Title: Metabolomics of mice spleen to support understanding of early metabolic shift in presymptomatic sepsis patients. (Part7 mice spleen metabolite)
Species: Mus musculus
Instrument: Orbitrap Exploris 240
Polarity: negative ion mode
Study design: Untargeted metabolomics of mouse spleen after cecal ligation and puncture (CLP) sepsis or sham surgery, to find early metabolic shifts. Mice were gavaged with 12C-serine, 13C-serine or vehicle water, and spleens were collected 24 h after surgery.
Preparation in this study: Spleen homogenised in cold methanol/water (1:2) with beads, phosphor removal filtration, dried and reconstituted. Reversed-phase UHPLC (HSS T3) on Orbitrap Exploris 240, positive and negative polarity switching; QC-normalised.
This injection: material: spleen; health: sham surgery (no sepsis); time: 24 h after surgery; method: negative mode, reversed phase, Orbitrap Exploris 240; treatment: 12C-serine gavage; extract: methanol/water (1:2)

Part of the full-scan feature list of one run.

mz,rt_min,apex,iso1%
223.902,5.42,7.1e4,-
195.811,5.42,7.0e4,-
238.875,5.42,6.8e4,-
248.904,5.42,6.6e4,-
129.867,5.42,6.2e4,-
303.913,5.42,5.6e4,-
275.880,5.42,5.6e4,-
189.870,5.42,4.9e4,-
656.715,5.42,4.5e4,-
123.878,5.42,4.2e4,-
224.895,5.42,4.1e4,-
233.861,5.42,4.0e4,-
267.848,5.42,4.0e4,-
389.984,5.43,2.2e5,-
400.013,5.43,1.6e5,-
391.981,5.43,1.2e5,-
226.120,5.43,1.1e5,-
410.042,5.43,1.1e5,-
459.930,5.43,1.1e5,-
343.235,5.43,8.1e4,-
581.269,5.43,8.0e4,-
461.927,5.43,7.6e4,-
932.460,5.43,7.5e4,-
479.988,5.43,7.4e4,-
172.830,5.43,6.3e4,-
402.010,5.43,5.5e4,-
285.909,5.43,5.5e4,-
365.044,5.43,4.6e4,-
242.888,5.43,4.0e4,-
289.934,5.43,3.9e4,-
242.852,5.43,3.7e4,-
696.296,5.44,6.8e4,-
745.375,5.44,6.6e4,-
443.262,5.45,1.9e5,-
286.071,5.45,1.7e5,-
489.268,5.45,1.5e5,-
256.955,5.45,1.3e5,-
364.088,5.45,1.0e5,-
316.188,5.45,9.7e4,-
410.936,5.45,9.5e4,-
718.380,5.45,8.8e4,-
412.933,5.45,8.0e4,-
341.084,5.45,7.1e4,-
471.051,5.45,6.7e4,-
366.063,5.45,6.0e4,-
481.079,5.45,5.5e4,-
461.022,5.45,5.4e4,-
382.993,5.45,5.2e4,-
397.966,5.45,5.1e4,-
213.088,5.46,2.1e5,-
164.836,5.46,1.7e5,-
245.114,5.46,1.5e5,-
379.023,5.46,1.4e5,-
378.015,5.46,1.0e5,-
367.987,5.46,6.5e4,-
240.855,5.46,6.4e4,-
403.963,5.46,5.2e4,-
258.146,5.46,4.8e4,-
347.086,5.46,3.8e4,-
128.878,5.47,1.9e5,-
183.848,5.47,1.6e5,-
172.868,5.47,1.6e5,-
187.861,5.47,1.6e5,-
185.845,5.47,1.3e5,-
182.897,5.47,1.1e5,-
359.183,5.47,1.1e5,-
170.833,5.47,1.1e5,-
189.858,5.47,1.0e5,-
153.900,5.47,9.4e4,-
193.877,5.47,8.9e4,-
149.887,5.47,7.3e4,-
168.836,5.47,7.2e4,-
126.881,5.49,2.7e5,-
212.882,5.49,3.7e4,-
286.177,5.50,2.8e5,-
307.016,5.50,1.2e5,-
363.050,5.50,6.4e4,-
385.031,5.50,4.8e4,-
308.024,5.51,2.5e5,-
490.174,5.51,2.4e5,-
352.100,5.51,1.2e5,-
297.995,5.51,1.0e5,-
475.983,5.51,8.1e4,-
199.007,5.51,7.3e4,-
272.125,5.51,6.6e4,-
273.055,5.51,6.2e4,-
776.359,5.51,6.0e4,-
299.992,5.51,5.9e4,-
310.020,5.51,5.7e4,-
267.079,5.52,2.0e5,-
399.083,5.52,2.0e5,-
503.101,5.52,2.0e5,26
640.253,5.52,1.9e5,-
125.036,5.52,1.6e5,-
162.982,5.52,1.5e5,-
414.212,5.52,1.1e5,-
382.011,5.52,1.0e5,-
180.034,5.52,8.7e4,-
463.982,5.52,7.5e4,-
110.976,5.52,7.4e4,-
398.086,5.52,6.6e4,-
467.123,5.52,6.2e4,-
321.067,5.52,5.9e4,-
126.905,5.52,5.7e4,-
638.363,5.52,5.6e4,-
313.085,5.52,5.4e4,-
359.056,5.52,5.3e4,-
203.087,5.52,4.8e4,-
331.115,5.52,4.6e4,-
465.983,5.52,3.8e4,-
609.913,5.52,3.7e4,-
201.071,5.52,3.6e4,-
329.057,5.53,2.9e5,-
384.010,5.53,2.0e5,-
388.954,5.53,1.7e5,-
405.919,5.53,1.6e5,-
369.941,5.53,1.6e5,-
486.938,5.53,1.5e5,-
435.988,5.53,1.4e5,-
363.952,5.53,1.3e5,-
373.981,5.53,1.2e5,-
398.983,5.53,1.2e5,-
405.073,5.53,1.0e5,-
331.053,5.53,1.0e5,-
341.008,5.53,9.8e4,-
130.944,5.53,9.2e4,-
453.993,5.53,8.5e4,-
425.959,5.53,8.2e4,-
300.066,5.53,7.6e4,-
242.080,5.53,7.5e4,-
512.123,5.53,5.2e4,-
392.967,5.53,4.8e4,-
375.063,5.53,4.4e4,-
534.090,5.53,4.3e4,-
402.995,5.54,6.9e4,-
495.050,5.55,2.4e5,-
482.124,5.55,1.5e5,23
459.073,5.55,9.7e4,-
426.072,5.56,2.8e5,-
496.055,5.56,2.5e5,-
291.942,5.56,2.4e5,-
147.045,5.56,2.2e5,-
497.063,5.56,1.9e5,-
351.005,5.56,1.6e5,-
318.010,5.56,1.6e5,-
375.225,5.56,1.6e5,-
371.266,5.56,1.3e5,-
431.076,5.56,1.3e5,-
329.220,5.56,1.2e5,-
232.059,5.56,8.4e4,-
253.968,5.56,8.3e4,-
306.999,5.56,8.2e4,-
294.030,5.56,7.7e4,-
213.124,5.56,7.7e4,-
118.993,5.56,7.3e4,-
421.927,5.56,7.0e4,-
308.007,5.56,6.8e4,-
274.141,5.56,6.0e4,-
282.007,5.56,5.9e4,-
297.978,5.56,5.7e4,-
297.939,5.56,5.7e4,-
301.934,5.56,5.2e4,-
457.933,5.56,4.7e4,-
465.938,5.56,4.4e4,-
266.012,5.56,4.3e4,-
695.312,5.57,2.3e5,24
455.932,5.57,1.6e5,-
254.976,5.57,1.6e5,-
388.199,5.57,1.4e5,-
377.989,5.57,1.3e5,-
810.340,5.57,1.3e5,-
355.000,5.57,1.3e5,-
472.078,5.57,1.3e5,-
312.951,5.57,1.2e5,-
420.035,5.57,1.1e5,-
367.960,5.57,1.1e5,-
322.980,5.57,1.0e5,-
280.041,5.57,9.8e4,-
441.045,5.57,9.1e4,-
326.992,5.57,8.3e4,-
302.172,5.57,6.1e4,-
513.106,5.57,6.0e4,-
426.929,5.57,5.2e4,-
263.996,5.57,5.1e4,-
532.032,5.57,4.9e4,-
256.973,5.57,4.8e4,-
316.964,5.57,4.8e4,-
358.976,5.57,4.3e4,-
504.083,5.57,3.7e4,-
501.080,5.58,2.8e5,-
298.966,5.58,2.2e5,-
361.105,5.58,1.5e5,-
337.008,5.58,1.1e5,-
288.937,5.58,1.0e5,-
244.130,5.58,9.7e4,-
347.037,5.58,9.0e4,-
300.963,5.58,8.4e4,-
630.866,5.58,7.7e4,-
315.100,5.58,5.8e4,-
290.934,5.58,5.7e4,-
